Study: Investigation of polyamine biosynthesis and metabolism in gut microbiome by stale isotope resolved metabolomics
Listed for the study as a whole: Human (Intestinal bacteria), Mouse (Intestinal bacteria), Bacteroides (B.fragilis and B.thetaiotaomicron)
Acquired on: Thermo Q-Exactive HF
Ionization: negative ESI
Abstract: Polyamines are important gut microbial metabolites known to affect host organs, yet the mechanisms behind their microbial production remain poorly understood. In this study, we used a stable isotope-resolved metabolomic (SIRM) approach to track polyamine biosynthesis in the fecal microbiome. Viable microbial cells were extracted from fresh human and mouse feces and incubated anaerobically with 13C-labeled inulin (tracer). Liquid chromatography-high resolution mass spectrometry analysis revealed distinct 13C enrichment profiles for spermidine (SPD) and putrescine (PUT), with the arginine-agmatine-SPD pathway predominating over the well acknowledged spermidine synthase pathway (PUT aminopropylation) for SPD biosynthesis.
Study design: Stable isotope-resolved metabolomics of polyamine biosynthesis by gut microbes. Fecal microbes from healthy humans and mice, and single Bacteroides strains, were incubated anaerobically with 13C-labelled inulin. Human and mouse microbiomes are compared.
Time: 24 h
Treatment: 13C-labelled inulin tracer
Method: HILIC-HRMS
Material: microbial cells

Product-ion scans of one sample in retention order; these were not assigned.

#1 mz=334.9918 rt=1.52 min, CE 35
idx|Peak m/z|Intensity
1|68.9936|1000
2|166.9912|926
3|188.9369|26
4|294.9020|24
5|206.9478|23

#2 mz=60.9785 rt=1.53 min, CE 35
idx|Peak m/z|Intensity
1|60.9911|1000

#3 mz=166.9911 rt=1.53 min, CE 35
idx|Peak m/z|Intensity
1|68.9936|1000
2|166.9910|61

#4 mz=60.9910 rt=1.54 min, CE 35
idx|Peak m/z|Intensity
1|60.9911|1000
2|59.9832|7

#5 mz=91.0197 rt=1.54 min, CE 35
idx|Peak m/z|Intensity
1|74.9885|1000
2|91.0198|395
3|75.9600|109
4|59.9652|49
5|75.9881|32
6|76.9678|20

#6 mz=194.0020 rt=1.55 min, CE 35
idx|Peak m/z|Intensity
1|130.9902|1000
2|132.9884|389
3|68.9935|364
4|166.9916|305
5|176.8918|109
6|152.9947|102

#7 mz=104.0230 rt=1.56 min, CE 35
idx|Peak m/z|Intensity
1|59.0118|1000
2|60.0070|701
3|104.0228|203

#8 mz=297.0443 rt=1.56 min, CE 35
idx|Peak m/z|Intensity
1|297.0444|1000
2|149.0070|995
3|264.9820|564
4|281.0135|303
5|282.9920|104
6|265.9821|94
7|150.0068|56
8|282.0136|55
9|223.0251|52
10|92.9988|38
11|74.9883|32

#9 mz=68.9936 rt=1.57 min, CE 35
idx|Peak m/z|Intensity
1|68.9936|1000
2|50.0016|10
3|55.0093|6

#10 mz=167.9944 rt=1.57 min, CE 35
idx|Peak m/z|Intensity
1|68.9936|1000
2|69.9969|30

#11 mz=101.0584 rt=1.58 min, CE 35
idx|Peak m/z|Intensity
1|101.0584|1000
2|56.9938|483
3|60.9910|185
4|61.9862|37

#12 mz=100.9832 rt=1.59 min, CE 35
idx|Peak m/z|Intensity
1|56.9938|1000
2|60.9911|365
3|61.9863|59

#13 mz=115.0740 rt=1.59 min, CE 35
idx|Peak m/z|Intensity
1|115.0740|1000
2|83.0116|245
3|71.0117|128
4|59.0116|11
5|56.9935|6
6|112.9953|6

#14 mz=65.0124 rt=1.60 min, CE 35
idx|Peak m/z|Intensity
1|65.0124|1000
2|64.0046|14
3|63.9906|8

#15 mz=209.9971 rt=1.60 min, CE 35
idx|Peak m/z|Intensity
1|68.9934|1000
2|166.0517|818
3|166.9908|601
4|121.0266|177

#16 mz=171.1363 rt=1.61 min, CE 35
idx|Peak m/z|Intensity
1|171.1365|1000
2|127.0740|54
3|96.9576|5

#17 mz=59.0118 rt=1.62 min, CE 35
idx|Peak m/z|Intensity
1|59.0118|1000
2|57.9736|10

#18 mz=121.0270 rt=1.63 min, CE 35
idx|Peak m/z|Intensity
1|93.0323|1000
2|121.0271|397
3|94.0356|59

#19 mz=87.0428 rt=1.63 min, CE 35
idx|Peak m/z|Intensity
1|87.0429|1000
2|85.9974|54
3|87.0064|11
4|86.0226|7
5|87.0641|7

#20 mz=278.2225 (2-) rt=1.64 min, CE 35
idx|Peak m/z|Intensity
1|278.2224|1000
2|221.1520|102
3|71.0115|32
4|181.1206|13
5|127.0737|13
6|141.0890|11
7|455.3828|10
8|252.0425|10
9|222.1551|10
10|427.3537|9
11|192.9877|9
12|178.3546|8
13|64.5352|7
14|298.8009|7
15|64.9742|7

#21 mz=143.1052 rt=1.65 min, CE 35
idx|Peak m/z|Intensity
1|143.1053|1000
2|99.9234|83
3|99.0427|26
4|78.9978|14
5|100.9233|13
6|82.0275|7
7|83.0112|6

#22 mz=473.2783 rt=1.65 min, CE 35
idx|Peak m/z|Intensity
1|473.2788|1000
2|205.1572|69
3|457.2479|29
4|267.1130|17
5|458.2507|8
6|206.1606|6
7|78.9567|6

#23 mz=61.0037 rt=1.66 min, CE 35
idx|Peak m/z|Intensity
1|60.9911|1000

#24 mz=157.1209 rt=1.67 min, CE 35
idx|Peak m/z|Intensity
1|157.1209|1000
2|113.0581|23
3|97.0634|8

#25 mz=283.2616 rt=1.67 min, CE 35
idx|Peak m/z|Intensity
1|283.2618|1000
2|283.1972|8

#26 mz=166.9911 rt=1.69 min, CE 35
idx|Peak m/z|Intensity
1|68.9936|1000
2|166.9911|48

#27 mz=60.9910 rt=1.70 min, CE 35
idx|Peak m/z|Intensity
1|60.9911|1000

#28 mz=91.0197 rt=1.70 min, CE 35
idx|Peak m/z|Intensity
1|74.9885|1000
2|91.0198|389
3|75.9600|82
4|59.9652|58
5|75.9881|41

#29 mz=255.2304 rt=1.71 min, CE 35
idx|Peak m/z|Intensity
1|255.2305|1000
2|254.7238|31
3|254.2226|30
4|255.2865|8
5|255.1751|7

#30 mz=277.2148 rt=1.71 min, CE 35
idx|Peak m/z|Intensity
1|277.2148|1000
2|221.1519|150
3|71.0115|35
4|127.0737|35
5|141.0896|34
6|275.1984|21
7|195.1358|12
8|235.1676|11
9|169.1207|11
10|262.1579|10
11|113.0584|9
12|167.1056|8
13|181.1220|8
14|249.1841|8
15|207.1368|7
16|263.1998|7
17|59.0114|7
18|99.0426|6
19|59.9830|6
20|223.1680|6
21|125.9087|6
22|79.9550|6

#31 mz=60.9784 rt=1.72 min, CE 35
idx|Peak m/z|Intensity
1|60.9911|1000
2|59.9833|5

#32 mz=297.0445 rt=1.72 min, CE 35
idx|Peak m/z|Intensity
1|297.0444|1000
2|149.0070|736
3|264.9821|410
4|281.0131|232
5|265.9828|70
6|282.9929|67
7|150.0066|51
8|282.0142|50
9|223.0257|32
10|79.9549|26
11|74.9885|25
12|92.9990|20

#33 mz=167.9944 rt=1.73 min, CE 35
idx|Peak m/z|Intensity
1|68.9936|1000
2|69.9969|32

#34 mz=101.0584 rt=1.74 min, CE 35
idx|Peak m/z|Intensity
1|101.0585|1000
2|56.9938|353
3|60.9910|133

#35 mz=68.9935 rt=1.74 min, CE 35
idx|Peak m/z|Intensity
1|68.9936|1000
2|68.0121|13

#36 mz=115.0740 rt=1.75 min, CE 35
idx|Peak m/z|Intensity
1|115.0740|1000
2|83.0116|288
3|71.0116|146
4|59.0117|12
5|97.9285|6

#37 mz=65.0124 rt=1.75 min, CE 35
idx|Peak m/z|Intensity
1|65.0124|1000
2|64.0046|15
3|63.9905|7

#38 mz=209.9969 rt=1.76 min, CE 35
idx|Peak m/z|Intensity
1|68.9935|1000
2|166.9916|759
3|166.0521|644
4|112.1076|142
5|55.9857|132
6|70.9624|127

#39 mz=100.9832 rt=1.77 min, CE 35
idx|Peak m/z|Intensity
1|56.9938|1000
2|60.9911|373

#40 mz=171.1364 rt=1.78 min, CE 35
idx|Peak m/z|Intensity
1|171.1364|1000
2|127.0740|58

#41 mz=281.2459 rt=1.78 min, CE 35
idx|Peak m/z|Intensity
1|281.2460|1000
2|280.2359|30
3|280.7389|18

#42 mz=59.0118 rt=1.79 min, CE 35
idx|Peak m/z|Intensity
1|59.0118|1000
2|57.9737|10

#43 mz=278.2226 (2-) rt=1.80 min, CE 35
idx|Peak m/z|Intensity
1|278.2223|1000
2|221.1522|64
3|71.0115|27
4|413.3378|24
5|233.1522|23
6|262.6574|10
7|441.3727|10
8|469.3992|9
9|262.1572|9
10|235.1682|8
11|222.1550|8
12|181.1213|7
13|205.1558|7
14|195.1364|7
15|401.3382|6
16|470.4069|6
17|384.3405|6
18|93.7356|6
19|169.1205|6
20|443.3830|6
21|249.8910|6
22|141.0889|6
23|206.1605|6
24|483.4134|6
25|427.3556|5
26|432.4018|5
27|138.9706|5

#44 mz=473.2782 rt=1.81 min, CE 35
idx|Peak m/z|Intensity
1|473.2786|1000
2|205.1572|51
3|457.2478|21
4|267.1126|13
5|458.2509|8

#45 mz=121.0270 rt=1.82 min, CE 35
idx|Peak m/z|Intensity
1|93.0322|1000
2|121.0271|409
3|94.0356|62

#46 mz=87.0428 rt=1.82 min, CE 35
idx|Peak m/z|Intensity
1|87.0428|1000
2|64.9720|7

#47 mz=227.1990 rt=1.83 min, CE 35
idx|Peak m/z|Intensity
1|227.1991|1000
2|68.9936|17
3|166.9911|14
4|59.0116|12

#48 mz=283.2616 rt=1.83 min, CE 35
idx|Peak m/z|Intensity
1|283.2618|1000
2|283.1974|7
3|283.3270|7
4|282.2488|6

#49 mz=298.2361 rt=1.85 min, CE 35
idx|Peak m/z|Intensity
1|149.0070|1000
2|255.2301|966
3|265.9823|652
4|266.9792|469
5|150.0067|468
6|282.0133|348
7|253.2510|301
8|283.0110|255
9|151.0042|222
10|183.0095|99
11|256.2332|89
12|59.0119|76
13|88.0383|51
14|74.9887|41

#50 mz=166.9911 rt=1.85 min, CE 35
idx|Peak m/z|Intensity
1|68.9936|1000
2|166.9911|74

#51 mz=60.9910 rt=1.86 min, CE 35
idx|Peak m/z|Intensity
1|60.9910|1000
